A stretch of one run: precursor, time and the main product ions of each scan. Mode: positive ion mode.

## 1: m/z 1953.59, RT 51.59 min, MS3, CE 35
(1921.600, 999)
(1854.440, 668)
(1944.731, 354)
(1951.425, 291)
(1894.241, 227)
(1936.145, 221)
(1852.750, 191)
(1940.195, 181)
(1803.182, 171)
(1884.701, 144)

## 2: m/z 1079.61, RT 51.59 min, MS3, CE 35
(729.545, 999)
(797.506, 464)
(880.446, 432)
(1061.593, 345)
(445.968, 285)
(711.341, 276)
(450.945, 241)
(416.323, 231)
(700.390, 183)
(867.372, 165)

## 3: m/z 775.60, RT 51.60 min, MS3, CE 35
(662.535, 999)
(313.462, 675)
(747.715, 594)
(563.498, 470)
(351.057, 284)
(500.955, 187)
(555.174, 160)
(676.376, 142)
(402.969, 116)
(323.385, 115)

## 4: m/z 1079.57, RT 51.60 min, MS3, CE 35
(447.261, 999)
(1074.283, 541)

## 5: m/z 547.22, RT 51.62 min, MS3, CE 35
(418.234, 999)
(529.308, 937)
(519.246, 830)
(361.178, 337)
(373.166, 328)
(430.305, 271)
(343.252, 248)
(502.192, 232)
(517.373, 77)
(356.097, 54)

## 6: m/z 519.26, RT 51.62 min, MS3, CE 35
(502.223, 999)
(361.168, 830)
(484.214, 336)
(316.064, 286)
(501.398, 267)
(343.185, 258)
(345.176, 222)
(388.255, 93)
(357.212, 65)
(186.950, 61)

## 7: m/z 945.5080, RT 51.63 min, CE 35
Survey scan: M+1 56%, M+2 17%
(597.094, 999)
(912.080, 477)
(421.516, 437)
(832.358, 421)
(758.156, 364)
(457.319, 358)
(671.345, 344)
(615.478, 341)
(409.442, 333)
(736.601, 329)

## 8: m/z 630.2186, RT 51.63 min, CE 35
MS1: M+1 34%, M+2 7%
(255.068, 999)
(612.195, 123)
(584.175, 84)

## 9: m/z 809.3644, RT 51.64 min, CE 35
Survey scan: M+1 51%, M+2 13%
(547.226, 999)
(519.352, 248)
(529.271, 131)
(361.156, 112)
(502.225, 104)
(644.298, 100)
(343.128, 78)
(449.277, 77)
(373.275, 64)
(791.223, 54)

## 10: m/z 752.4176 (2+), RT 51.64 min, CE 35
(716.136, 999)
(735.314, 977)
(508.578, 868)
(519.325, 698)
(734.685, 649)
(559.210, 648)
(327.191, 610)
(706.985, 589)
(725.833, 451)
(558.454, 406)

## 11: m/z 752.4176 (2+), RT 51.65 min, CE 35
(1079.503, 999)
(775.593, 479)
(835.616, 215)
(729.319, 196)
(425.268, 196)
(1226.360, 174)
(637.578, 170)
(734.252, 150)
(1322.758, 132)
(951.387, 130)

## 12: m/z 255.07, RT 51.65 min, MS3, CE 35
(199.127, 999)
(227.054, 606)
(136.945, 584)
(237.042, 344)
(184.897, 152)
(144.893, 141)
(156.951, 57)
(165.210, 51)
(211.229, 40)
(181.005, 34)

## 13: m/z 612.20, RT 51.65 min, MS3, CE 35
(584.232, 999)
(255.162, 51)

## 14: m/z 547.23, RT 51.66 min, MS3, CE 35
(418.264, 999)
(529.242, 862)
(519.318, 737)
(361.163, 343)
(343.204, 235)
(430.164, 202)
(502.273, 202)
(373.201, 191)
(517.219, 92)
(511.126, 89)

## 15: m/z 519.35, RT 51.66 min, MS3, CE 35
(502.356, 999)
(343.104, 823)
(361.147, 759)
(484.319, 679)
(316.115, 610)
(345.308, 271)
(501.388, 270)
(159.021, 192)
(187.259, 90)
(388.209, 87)

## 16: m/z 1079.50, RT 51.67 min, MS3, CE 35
(729.451, 999)
(655.622, 792)
(711.405, 567)
(611.714, 514)
(704.540, 462)
(557.470, 338)
(797.411, 333)
(885.395, 303)
(429.080, 236)
(686.434, 208)

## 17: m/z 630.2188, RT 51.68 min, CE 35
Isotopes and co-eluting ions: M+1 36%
(255.076, 999)
(612.278, 121)
(584.151, 80)

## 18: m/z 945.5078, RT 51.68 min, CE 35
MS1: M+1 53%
(927.393, 999)
(901.587, 385)
(846.661, 378)
(813.844, 317)
(915.998, 265)
(863.139, 256)
(553.370, 200)
(613.595, 200)
(523.488, 199)
(837.500, 196)

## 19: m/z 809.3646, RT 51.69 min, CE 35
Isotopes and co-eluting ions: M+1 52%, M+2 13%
(547.263, 999)
(519.310, 275)
(361.152, 134)
(529.343, 120)
(502.289, 101)
(343.077, 90)
(449.370, 77)
(644.477, 73)
(373.207, 38)
(791.372, 35)

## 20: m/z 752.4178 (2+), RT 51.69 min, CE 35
(1079.511, 999)
(637.320, 396)
(425.161, 302)
(775.601, 292)
(1035.772, 186)
(786.288, 182)
(824.597, 163)
(734.689, 162)
(729.165, 146)
(879.733, 144)

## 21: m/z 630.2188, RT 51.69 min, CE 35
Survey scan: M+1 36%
(255.077, 999)
(256.083, 551)
(613.284, 166)
(612.338, 118)
(585.201, 93)
(214.090, 39)
(584.219, 33)

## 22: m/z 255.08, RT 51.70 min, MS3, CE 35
(199.124, 999)
(227.075, 450)
(136.830, 440)
(237.060, 202)
(185.134, 109)
(145.049, 77)
(212.956, 45)
(157.020, 41)
(180.890, 40)
(120.970, 36)

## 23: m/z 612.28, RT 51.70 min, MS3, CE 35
(584.211, 999)
(255.099, 138)

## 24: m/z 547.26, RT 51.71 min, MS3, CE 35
(418.272, 999)
(529.356, 788)
(519.239, 600)
(361.089, 462)
(373.244, 305)
(343.080, 226)
(502.224, 171)
(430.272, 135)
(499.149, 83)
(511.141, 70)

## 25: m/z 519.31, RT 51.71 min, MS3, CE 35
(502.206, 999)
(343.161, 685)
(361.304, 670)
(316.180, 622)
(484.189, 454)
(501.440, 418)
(325.046, 132)
(345.359, 125)
(348.950, 118)
(379.893, 93)

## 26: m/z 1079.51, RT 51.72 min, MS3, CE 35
(365.900, 999)
(468.944, 702)
(781.752, 633)
(797.540, 466)
(828.321, 375)
(898.517, 348)
(504.238, 333)
(729.514, 319)
(752.011, 293)
(703.999, 274)

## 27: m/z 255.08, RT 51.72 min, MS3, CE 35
(198.956, 999)
(227.122, 507)
(136.948, 469)
(228.107, 310)
(200.176, 248)
(237.013, 216)
(238.159, 136)
(157.009, 88)
(145.051, 72)
(211.113, 66)

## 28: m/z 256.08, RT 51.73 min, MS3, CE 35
(200.146, 999)
(137.001, 757)
(238.101, 687)
(199.348, 583)
(228.151, 388)
(137.976, 321)
(227.359, 193)
(210.024, 177)
(212.189, 170)
(129.825, 139)

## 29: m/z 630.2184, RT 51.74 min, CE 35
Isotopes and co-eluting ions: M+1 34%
(255.095, 999)
(256.082, 715)
(613.235, 198)
(585.311, 100)
(612.373, 65)
(584.318, 45)

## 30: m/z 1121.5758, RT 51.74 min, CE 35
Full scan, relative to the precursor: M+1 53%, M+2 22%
(714.334, 999)
(990.169, 935)
(1056.637, 914)
(903.514, 827)
(600.076, 801)
(1077.691, 734)
(859.409, 722)
(879.261, 690)
(956.645, 490)
(955.967, 477)

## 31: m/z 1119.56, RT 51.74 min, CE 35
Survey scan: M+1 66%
(918.576, 999)
(919.774, 668)
(779.568, 585)
(633.466, 582)
(1075.504, 547)
(917.213, 534)
(1097.720, 523)
(998.325, 370)
(632.496, 369)
(956.683, 297)

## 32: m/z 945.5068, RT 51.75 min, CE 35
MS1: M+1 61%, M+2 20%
(880.467, 999)
(833.665, 600)
(917.401, 543)
(853.075, 456)
(814.592, 449)
(807.463, 376)
(783.683, 362)
(928.503, 295)
(887.603, 271)
(684.385, 223)

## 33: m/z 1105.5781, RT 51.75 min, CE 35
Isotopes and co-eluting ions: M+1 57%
(921.521, 999)
(1039.819, 885)
(1085.003, 753)
(625.592, 613)
(1010.672, 583)
(835.671, 503)
(821.959, 485)
(1087.641, 398)
(674.377, 389)
(990.445, 301)

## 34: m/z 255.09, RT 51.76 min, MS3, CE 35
(199.120, 999)
(136.927, 642)
(200.174, 401)
(227.083, 345)
(237.116, 294)
(238.058, 267)
(228.089, 245)
(145.025, 128)
(137.861, 126)
(208.958, 65)

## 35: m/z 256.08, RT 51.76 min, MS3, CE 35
(200.064, 999)
(228.138, 548)
(136.757, 387)
(138.065, 342)
(198.958, 304)
(238.118, 175)
(150.101, 118)
(146.040, 115)
(211.713, 103)
(213.384, 97)

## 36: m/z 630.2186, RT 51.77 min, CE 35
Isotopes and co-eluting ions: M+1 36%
(255.084, 999)
(256.147, 746)
(613.196, 191)
(585.162, 141)
(612.412, 76)
(214.053, 35)
(584.127, 34)

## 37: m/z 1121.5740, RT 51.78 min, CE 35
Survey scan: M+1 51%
(1103.707, 999)
(859.810, 749)
(1102.508, 609)
(860.691, 589)
(861.703, 567)
(1091.590, 516)
(1107.652, 478)
(1056.106, 474)
(1019.357, 460)
(1001.560, 452)

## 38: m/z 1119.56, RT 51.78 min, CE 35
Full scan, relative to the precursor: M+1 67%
(1101.330, 999)
(1083.415, 868)
(988.579, 593)
(1058.314, 543)
(934.005, 502)
(1099.068, 468)
(964.875, 455)
(993.490, 453)
(972.784, 420)
(1096.279, 413)

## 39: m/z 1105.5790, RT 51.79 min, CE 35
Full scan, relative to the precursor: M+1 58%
(1083.934, 999)
(1088.209, 673)
(897.411, 660)
(780.220, 636)
(835.799, 620)
(1090.338, 526)
(1087.317, 520)
(1031.079, 505)
(990.967, 504)
(854.241, 499)

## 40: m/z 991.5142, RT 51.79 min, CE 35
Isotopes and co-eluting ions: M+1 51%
(897.562, 999)
(606.657, 701)
(877.434, 659)
(935.303, 542)
(974.423, 519)
(843.572, 480)
(741.312, 475)
(978.462, 463)
(555.505, 441)
(975.786, 421)

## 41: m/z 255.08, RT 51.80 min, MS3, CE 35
(198.989, 999)
(227.178, 701)
(136.983, 680)
(200.174, 463)
(237.105, 220)
(228.221, 209)
(211.166, 129)
(138.010, 95)
(145.211, 91)
(238.099, 66)

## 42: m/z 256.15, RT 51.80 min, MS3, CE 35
(200.055, 999)
(228.195, 359)
(137.010, 187)
(137.990, 167)
(238.050, 143)
(227.030, 68)
(199.178, 57)
(165.934, 46)
(214.098, 42)
(170.108, 42)

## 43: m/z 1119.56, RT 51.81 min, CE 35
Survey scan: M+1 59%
(1101.469, 999)
(1053.657, 315)
(936.964, 303)
(857.442, 270)
(923.629, 247)
(1097.909, 240)
(1063.563, 208)
(1052.570, 203)
(987.922, 199)
(931.493, 195)

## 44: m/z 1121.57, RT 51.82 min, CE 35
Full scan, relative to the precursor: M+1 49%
(990.160, 999)
(985.429, 587)
(1019.571, 290)
(910.640, 283)
(1104.181, 257)
(472.161, 221)
(1057.852, 190)
(687.173, 189)
(1029.148, 187)
(946.070, 180)

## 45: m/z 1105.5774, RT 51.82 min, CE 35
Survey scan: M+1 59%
(1026.672, 999)
(973.711, 687)
(1019.256, 621)
(1044.464, 559)
(974.564, 546)
(893.468, 488)
(945.671, 465)
(647.614, 442)
(1033.077, 442)
(762.401, 419)

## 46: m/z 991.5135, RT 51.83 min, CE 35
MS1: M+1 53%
(973.504, 999)
(718.760, 407)
(425.235, 268)
(963.717, 230)
(874.863, 193)
(896.711, 190)
(473.369, 182)
(832.810, 180)
(437.239, 170)
(714.149, 168)

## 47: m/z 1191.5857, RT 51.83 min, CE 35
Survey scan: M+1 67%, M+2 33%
(1125.274, 999)
(1080.064, 768)
(1029.805, 762)
(1060.702, 583)
(645.557, 542)
(413.160, 536)
(1044.621, 532)
(1076.731, 532)
(1081.830, 520)
(842.200, 481)

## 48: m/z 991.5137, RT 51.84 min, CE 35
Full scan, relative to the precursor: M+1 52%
(859.455, 999)
(731.448, 726)
(972.368, 578)
(973.453, 534)
(732.311, 365)
(860.411, 348)
(842.383, 342)
(809.388, 338)
(843.199, 330)
(947.136, 319)

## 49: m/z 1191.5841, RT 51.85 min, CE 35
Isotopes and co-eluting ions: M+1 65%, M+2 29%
(1137.208, 999)
(1172.801, 598)
(889.218, 569)
(1159.373, 464)
(971.722, 432)
(1049.153, 431)
(1173.563, 422)
(1089.793, 360)
(965.517, 306)
(874.519, 248)

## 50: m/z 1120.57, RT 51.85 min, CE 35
(860.460, 999)
(1102.333, 918)
(1103.888, 673)
(1057.913, 544)
(1076.669, 541)
(859.520, 448)
(989.307, 406)
(988.485, 398)
(1080.656, 374)
(1065.873, 371)

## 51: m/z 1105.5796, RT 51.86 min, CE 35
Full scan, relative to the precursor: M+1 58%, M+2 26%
(1052.332, 999)
(865.644, 806)
(656.400, 729)
(1033.079, 593)
(783.285, 588)
(1063.465, 556)
(825.413, 549)
(950.752, 454)
(1020.425, 430)
(859.595, 407)

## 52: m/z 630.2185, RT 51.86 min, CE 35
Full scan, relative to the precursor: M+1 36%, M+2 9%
(256.062, 999)
(255.095, 958)
(257.065, 429)
(614.205, 329)
(446.191, 230)
(613.289, 184)
(500.340, 171)
(585.305, 109)
(586.347, 97)
(299.140, 50)

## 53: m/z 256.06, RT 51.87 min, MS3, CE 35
(228.142, 999)
(227.060, 595)
(200.017, 552)
(201.211, 480)
(138.027, 340)
(238.011, 222)
(139.017, 190)
(229.297, 170)
(136.838, 155)
(211.945, 133)

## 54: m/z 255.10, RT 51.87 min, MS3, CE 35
(199.131, 999)
(136.997, 692)
(227.085, 494)
(200.142, 358)
(209.702, 257)
(238.199, 193)
(144.887, 176)
(237.090, 160)
(137.956, 148)
(228.029, 142)

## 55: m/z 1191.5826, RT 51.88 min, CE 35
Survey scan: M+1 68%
(1071.516, 999)
(1135.793, 934)
(719.139, 893)
(1041.433, 881)
(792.031, 815)
(1026.986, 709)
(692.813, 596)
(1125.586, 584)
(1173.892, 482)
(1062.715, 461)

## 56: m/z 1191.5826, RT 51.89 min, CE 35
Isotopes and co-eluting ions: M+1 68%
(1126.947, 999)
(1134.644, 966)
(845.596, 789)
(853.631, 783)
(1174.536, 782)
(1077.677, 745)
(646.441, 742)
(815.726, 710)
(1023.653, 693)
(859.668, 652)

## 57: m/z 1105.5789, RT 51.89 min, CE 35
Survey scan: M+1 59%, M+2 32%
(1089.310, 999)
(993.703, 698)
(1038.492, 648)
(684.325, 613)
(578.533, 519)
(638.590, 515)
(1018.701, 354)
(406.257, 314)
(922.424, 296)
(910.576, 285)

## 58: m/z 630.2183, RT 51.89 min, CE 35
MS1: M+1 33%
(255.152, 999)
(256.098, 969)
(614.302, 436)
(257.099, 430)
(446.191, 364)
(613.248, 290)
(500.231, 186)
(586.190, 146)
(622.994, 106)
(368.909, 60)

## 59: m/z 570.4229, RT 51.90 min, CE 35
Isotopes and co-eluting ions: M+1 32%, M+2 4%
(439.330, 999)
(411.264, 308)
(326.168, 258)
(552.383, 200)
(453.293, 123)
(340.117, 98)
(438.725, 78)
(227.102, 69)
(358.256, 50)
(213.040, 41)

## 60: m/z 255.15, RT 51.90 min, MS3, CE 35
(200.078, 999)
(198.912, 610)
(137.254, 529)
(227.440, 354)
(237.096, 325)
(138.039, 261)
(238.122, 241)
(145.016, 148)
(210.027, 99)
(186.086, 69)

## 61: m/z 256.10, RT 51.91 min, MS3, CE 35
(200.096, 999)
(228.223, 692)
(137.946, 282)
(229.014, 257)
(136.974, 236)
(198.912, 159)
(145.490, 130)
(188.018, 128)
(138.816, 125)
(238.103, 124)

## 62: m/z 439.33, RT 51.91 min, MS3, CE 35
(411.229, 999)
(326.140, 906)
(340.113, 284)
(394.213, 100)
(281.299, 42)

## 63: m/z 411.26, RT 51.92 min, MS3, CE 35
(281.228, 999)
(394.339, 451)
(326.211, 439)
(340.239, 304)
(295.157, 146)
(253.416, 113)
(393.459, 76)
(227.205, 71)

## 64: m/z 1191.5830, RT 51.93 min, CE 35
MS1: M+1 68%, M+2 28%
(1154.093, 999)
(1026.118, 616)
(1079.087, 600)
(1178.049, 589)
(1077.943, 459)
(1041.415, 425)
(1087.421, 375)
(501.515, 374)
(1114.267, 363)
(1018.966, 341)

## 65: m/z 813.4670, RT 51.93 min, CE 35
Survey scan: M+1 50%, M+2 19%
(565.994, 999)
(569.359, 600)
(582.424, 590)
(581.459, 515)
(795.489, 504)
(681.517, 479)
(648.376, 397)
(628.249, 378)
(785.298, 365)
(687.235, 358)

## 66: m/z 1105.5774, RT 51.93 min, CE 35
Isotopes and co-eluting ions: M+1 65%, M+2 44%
(997.090, 999)
(1023.588, 942)
(893.714, 572)
(662.599, 548)
(959.304, 509)
(717.520, 498)
(1027.002, 491)
(833.619, 429)
(846.990, 427)
(1088.709, 421)

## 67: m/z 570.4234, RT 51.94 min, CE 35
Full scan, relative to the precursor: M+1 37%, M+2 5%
(439.279, 999)
(411.255, 282)
(552.296, 273)
(326.143, 273)
(453.241, 120)
(340.141, 119)
(227.012, 68)
(358.143, 52)
(213.070, 46)

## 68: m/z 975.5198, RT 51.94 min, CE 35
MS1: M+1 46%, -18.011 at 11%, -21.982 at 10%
(909.312, 999)
(852.534, 934)
(730.184, 800)
(903.312, 577)
(744.406, 511)
(910.165, 511)
(802.794, 497)
(715.338, 412)
(844.654, 390)
(843.628, 363)

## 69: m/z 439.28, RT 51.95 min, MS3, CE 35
(411.276, 999)
(326.239, 697)
(340.215, 248)
(394.309, 59)
(226.950, 43)
(281.175, 31)

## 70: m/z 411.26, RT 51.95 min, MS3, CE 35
(394.311, 999)
(281.235, 984)
(326.152, 764)
(340.214, 335)
(295.114, 327)
(253.131, 89)
(212.919, 46)
(185.193, 37)
(267.480, 33)

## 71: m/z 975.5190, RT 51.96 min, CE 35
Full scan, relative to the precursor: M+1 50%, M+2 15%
(787.152, 999)
(848.553, 746)
(519.207, 675)
(730.327, 562)
(818.227, 553)
(831.707, 517)
(716.807, 474)
(744.605, 459)
(956.645, 440)
(957.364, 439)

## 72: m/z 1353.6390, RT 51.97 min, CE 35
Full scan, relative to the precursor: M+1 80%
(538.553, 999)
(1306.880, 590)
(815.896, 547)
(1180.484, 499)
(1335.955, 494)
(1256.673, 473)
(790.023, 459)
(1016.503, 445)
(1106.303, 443)
(796.548, 407)

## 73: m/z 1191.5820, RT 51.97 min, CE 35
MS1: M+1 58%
(1117.328, 999)
(1125.763, 868)
(1013.870, 791)
(1134.518, 625)
(1071.258, 615)
(1165.804, 608)
(1101.640, 582)
(1138.603, 579)
(647.196, 559)
(932.667, 516)

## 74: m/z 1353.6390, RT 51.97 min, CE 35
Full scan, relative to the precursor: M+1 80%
(1222.068, 999)
(1166.977, 861)
(1238.873, 780)
(1074.440, 775)
(1222.806, 715)
(1109.620, 701)
(1207.217, 610)
(1189.025, 539)
(1028.774, 531)
(622.230, 529)

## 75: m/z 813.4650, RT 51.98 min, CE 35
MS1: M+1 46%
(615.257, 999)
(457.181, 842)
(439.251, 765)
(597.303, 373)
(795.417, 281)
(633.079, 270)
(682.426, 252)
(785.322, 247)
(421.453, 211)
(699.699, 164)

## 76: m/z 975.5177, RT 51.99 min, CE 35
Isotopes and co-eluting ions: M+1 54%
(852.604, 999)
(843.385, 914)
(957.603, 910)
(909.868, 891)
(715.547, 716)
(860.427, 680)
(913.010, 580)
(908.659, 529)
(763.742, 517)
(922.623, 514)

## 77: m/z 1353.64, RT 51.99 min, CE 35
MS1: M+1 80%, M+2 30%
(1306.630, 999)
(910.067, 611)
(1169.935, 341)
(1182.529, 314)
(1188.927, 302)
(1153.979, 252)
(1287.636, 234)
(1116.921, 228)
(1267.884, 179)
(867.348, 170)

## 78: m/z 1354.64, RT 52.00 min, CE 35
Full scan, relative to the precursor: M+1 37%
(1336.631, 999)
(1272.146, 941)
(1103.493, 884)
(1297.460, 844)
(1064.726, 699)
(1119.102, 505)
(680.492, 382)
(1310.763, 355)
(1264.698, 334)
(864.322, 317)

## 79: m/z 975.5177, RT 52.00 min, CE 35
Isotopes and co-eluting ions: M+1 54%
(910.374, 999)
(444.326, 853)
(655.052, 466)
(916.573, 442)
(941.441, 439)
(870.305, 430)
(844.309, 408)
(815.376, 385)
(547.335, 376)
(854.031, 367)

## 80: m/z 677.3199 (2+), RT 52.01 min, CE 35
(398.469, 999)
(428.324, 913)
(563.442, 787)
(659.306, 686)
(564.505, 634)
(1351.876, 521)
(624.375, 497)
(479.527, 448)
(511.488, 436)
(658.638, 394)

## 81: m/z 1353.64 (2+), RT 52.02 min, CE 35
(1996.290, 999)
(1976.866, 367)
(1995.510, 268)
(1975.198, 231)
(1960.911, 155)
(1983.101, 143)
(1959.121, 112)
(1984.237, 109)
(1956.997, 99)
(1993.375, 77)

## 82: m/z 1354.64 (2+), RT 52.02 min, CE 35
(1984.525, 999)
(1975.967, 736)
(1988.285, 512)
(1978.280, 437)
(1955.661, 328)
(1920.404, 318)
(1938.179, 244)
(1751.875, 240)
(1935.050, 230)
(1980.655, 214)

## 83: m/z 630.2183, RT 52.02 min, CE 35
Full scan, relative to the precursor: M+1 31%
(255.171, 999)
(612.368, 124)
(584.189, 80)
(611.687, 49)
(214.155, 31)

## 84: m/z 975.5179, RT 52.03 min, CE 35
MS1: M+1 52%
(854.208, 999)
(947.102, 759)
(633.047, 659)
(958.566, 481)
(803.194, 426)
(747.789, 405)
(911.122, 402)
(615.139, 392)
(923.398, 348)
(457.443, 333)

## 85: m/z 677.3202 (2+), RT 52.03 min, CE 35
(658.909, 999)
(545.332, 767)
(510.939, 632)
(641.695, 391)
(440.326, 361)
(659.842, 357)
(822.073, 312)
(633.460, 282)
(564.539, 255)
(554.971, 251)

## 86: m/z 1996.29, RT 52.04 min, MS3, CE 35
(1963.598, 999)
(1941.355, 942)
(1875.330, 566)
(1942.130, 526)
(1973.707, 285)
(1949.193, 271)
(1876.595, 253)
(1936.238, 248)
(1971.806, 233)
(1821.155, 228)

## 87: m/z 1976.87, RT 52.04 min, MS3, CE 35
(1924.378, 999)
(1946.271, 801)
(1970.318, 791)
(1911.444, 725)
(1965.620, 720)
(1872.733, 675)
(1937.130, 464)
(1850.945, 318)
(1953.564, 245)
(1798.754, 227)

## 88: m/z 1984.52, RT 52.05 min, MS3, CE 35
(1834.269, 999)
(1964.582, 973)
(1937.611, 858)
(1975.579, 739)
(1973.576, 706)
(1869.911, 545)
(1860.298, 529)
(1903.439, 457)
(1949.558, 451)
(1958.397, 446)

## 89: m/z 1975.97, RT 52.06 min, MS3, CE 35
(1949.620, 999)
(1964.790, 511)
(1854.483, 334)
(1961.218, 254)
(1905.544, 162)
(1902.011, 112)
(1908.104, 95)
(1922.920, 78)
(1859.870, 61)
(1953.788, 50)

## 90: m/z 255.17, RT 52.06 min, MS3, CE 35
(199.072, 999)
(226.930, 429)
(137.008, 355)
(237.003, 183)
(152.971, 110)
(145.056, 89)
(209.072, 46)
(130.756, 41)
(184.879, 38)

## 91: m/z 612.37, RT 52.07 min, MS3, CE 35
(584.215, 999)
(254.982, 87)
(594.148, 51)

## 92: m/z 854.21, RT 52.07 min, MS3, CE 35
(241.366, 999)
(730.080, 532)
(444.308, 420)

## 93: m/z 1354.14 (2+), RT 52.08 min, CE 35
(1971.899, 999)
(1979.153, 486)
(1934.006, 468)
(1997.174, 288)
(1904.568, 221)
(1985.233, 99)
(1982.136, 79)
(1975.477, 75)
(1964.321, 72)
(1996.472, 69)

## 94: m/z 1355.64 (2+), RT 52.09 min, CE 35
(1958.399, 999)
(1990.457, 618)
(1974.067, 211)
(1912.571, 184)
(1988.077, 138)
(1966.780, 136)
(1973.018, 131)
(1971.916, 125)
(1942.196, 124)
(1931.163, 109)

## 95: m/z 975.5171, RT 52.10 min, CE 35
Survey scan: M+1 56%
(688.183, 999)
(958.589, 761)
(910.905, 748)
(844.207, 670)
(427.436, 618)
(382.431, 552)
(444.292, 530)
(873.486, 497)
(888.663, 494)
(788.950, 488)

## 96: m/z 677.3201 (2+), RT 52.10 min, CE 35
(511.368, 999)
(545.289, 663)
(559.439, 589)
(659.459, 439)
(564.509, 409)
(546.323, 368)
(1070.436, 340)
(658.370, 333)
(534.764, 289)
(517.951, 281)

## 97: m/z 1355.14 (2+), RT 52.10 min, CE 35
(1997.611, 999)
(1985.389, 976)
(1901.421, 331)
(1967.122, 298)
(1998.525, 233)
(1996.060, 185)
(1888.849, 152)
(1999.316, 102)
(1980.994, 95)
(1958.370, 95)

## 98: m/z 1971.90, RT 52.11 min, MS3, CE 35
(1946.843, 999)
(1914.635, 759)
(1960.365, 456)
(1935.052, 446)
(1931.665, 428)
(1966.927, 124)
(1780.710, 80)
(1882.817, 79)
(1939.494, 64)
(1892.295, 53)

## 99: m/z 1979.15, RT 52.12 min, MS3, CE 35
(1947.114, 999)
(1895.700, 255)
(1900.415, 252)
(1959.682, 190)
(1960.946, 186)
(1891.396, 185)
(1976.493, 164)
(1936.886, 157)
(1962.750, 138)
(1942.844, 136)

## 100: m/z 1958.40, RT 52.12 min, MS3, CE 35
(1953.441, 999)
(1847.907, 218)
(1945.965, 211)
(1955.091, 198)
(1952.031, 87)
(1939.046, 75)
(1948.507, 59)
(1930.572, 58)
(1898.121, 58)
(1947.660, 50)

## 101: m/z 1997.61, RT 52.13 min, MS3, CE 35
(1950.512, 999)
(1977.797, 995)
(1952.434, 899)
(1995.192, 795)
(1971.215, 565)
(1946.428, 360)
(1973.684, 290)
(1980.069, 289)
(1897.532, 252)
(1989.207, 191)

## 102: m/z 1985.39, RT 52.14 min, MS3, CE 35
(1971.551, 999)
(1926.279, 661)
(1951.726, 455)
(1953.535, 400)
(1945.668, 347)
(1959.773, 290)
(1950.459, 227)
(1979.113, 172)
(1972.266, 111)
(1955.250, 102)

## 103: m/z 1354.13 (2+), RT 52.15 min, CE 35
(1950.439, 999)
(1925.235, 711)
(1924.374, 559)
(1989.515, 496)
(1956.003, 359)
(1953.555, 313)
(1963.380, 261)
(1810.457, 238)
(1971.313, 226)
(1806.175, 184)

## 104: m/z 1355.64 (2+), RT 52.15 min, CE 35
(1999.943, 999)
(1994.976, 785)
(1913.322, 777)
(1982.696, 651)
(1988.927, 580)
(1977.933, 376)
(1992.735, 356)
(1978.909, 206)
(1959.028, 196)
(1890.961, 154)

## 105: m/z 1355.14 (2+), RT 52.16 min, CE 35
(1909.407, 999)
(1813.729, 927)
(1936.892, 699)
(1962.100, 672)
(1985.425, 655)
(1971.723, 523)
(1906.335, 504)
(1884.608, 498)
(1967.497, 460)
(1940.262, 451)

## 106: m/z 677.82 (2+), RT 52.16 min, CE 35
(725.597, 999)
(668.863, 534)
(299.930, 429)
(813.062, 374)
(975.276, 364)
(585.712, 354)
(546.404, 348)
(815.234, 344)
(1188.690, 328)
(652.713, 306)

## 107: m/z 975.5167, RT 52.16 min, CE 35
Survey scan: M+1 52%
(846.087, 999)
(944.236, 852)
(959.519, 714)
(953.247, 644)
(950.716, 609)
(920.286, 539)
(895.524, 538)
(927.141, 490)
(755.005, 452)
(818.979, 447)

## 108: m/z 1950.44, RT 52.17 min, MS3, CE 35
(1946.691, 999)
(1824.775, 806)
(1867.107, 775)
(1872.069, 713)
(1935.572, 377)
(1936.746, 299)
(1929.433, 271)
(1947.858, 260)
(1868.767, 213)
(1905.319, 208)

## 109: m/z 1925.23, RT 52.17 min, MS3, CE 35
(1893.256, 999)
(1858.743, 707)
(1887.286, 680)
(1795.241, 435)
(1854.735, 403)
(1820.951, 248)
(1841.841, 242)
(1913.065, 241)
(1787.470, 206)
(1826.026, 190)

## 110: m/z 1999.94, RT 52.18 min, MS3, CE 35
(1991.331, 999)
(1998.202, 955)
(1983.607, 614)
(1974.116, 431)
(1889.589, 368)
(1850.867, 303)
(1955.614, 282)
(1938.510, 232)
(1950.284, 211)
(1987.866, 195)

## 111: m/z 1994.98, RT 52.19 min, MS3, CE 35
(1929.104, 999)
(1990.864, 658)
(1915.311, 506)
(1890.007, 499)
(1953.663, 391)
(1886.594, 290)
(1992.048, 177)
(1918.076, 169)
(1977.981, 151)
(1870.854, 118)

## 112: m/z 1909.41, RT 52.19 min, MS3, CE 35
(1893.927, 999)
(1909.426, 980)
(1897.961, 864)
(1898.922, 772)
(1863.449, 659)
(1822.915, 429)
(1846.307, 376)
(1874.165, 361)
(1825.340, 344)
(1887.455, 314)

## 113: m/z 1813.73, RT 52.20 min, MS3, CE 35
(1811.662, 999)
(1707.858, 484)
(1806.984, 440)
(1718.386, 356)
(1759.642, 255)
(1781.383, 195)
(1736.401, 191)
(1726.487, 136)
(1792.841, 123)
(1705.255, 117)

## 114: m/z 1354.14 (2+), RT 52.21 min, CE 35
(1961.464, 999)
(1999.066, 763)
(1989.362, 575)
(1930.000, 526)
(1996.866, 481)
(1973.835, 330)
(1944.674, 245)
(1997.618, 236)
(1894.207, 220)
(1865.687, 167)

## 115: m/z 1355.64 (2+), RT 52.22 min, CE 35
(1912.160, 999)
(1953.456, 844)
(1902.350, 442)
(1948.863, 301)
(1961.762, 298)
(1939.067, 282)
(1955.810, 250)
(1952.388, 211)
(1992.912, 182)
(1974.830, 168)

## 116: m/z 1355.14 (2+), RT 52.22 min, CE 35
(1863.676, 999)
(1988.064, 342)
(1983.335, 268)
(1990.231, 247)
(1965.014, 232)
(1993.319, 217)
(1996.308, 194)
(1904.116, 191)
(1997.930, 167)
(1931.264, 160)

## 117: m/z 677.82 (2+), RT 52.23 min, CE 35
(546.285, 999)
(564.385, 653)
(660.487, 648)
(649.630, 614)
(633.501, 610)
(659.371, 602)
(512.301, 568)
(560.314, 519)
(796.753, 387)
(545.164, 366)

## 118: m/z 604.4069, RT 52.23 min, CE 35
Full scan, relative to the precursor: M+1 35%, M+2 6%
(439.198, 999)
(326.158, 333)
(411.340, 305)
(586.316, 118)
(392.204, 103)
(281.186, 90)
(212.989, 66)
(227.094, 56)
(473.363, 54)
(340.147, 38)

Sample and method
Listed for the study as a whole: food metagenome, blank sample
Mass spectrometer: LTQ-FT (Thermo Fisher Scientific)
Sample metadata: food: Natto; organism: food metagenome
Data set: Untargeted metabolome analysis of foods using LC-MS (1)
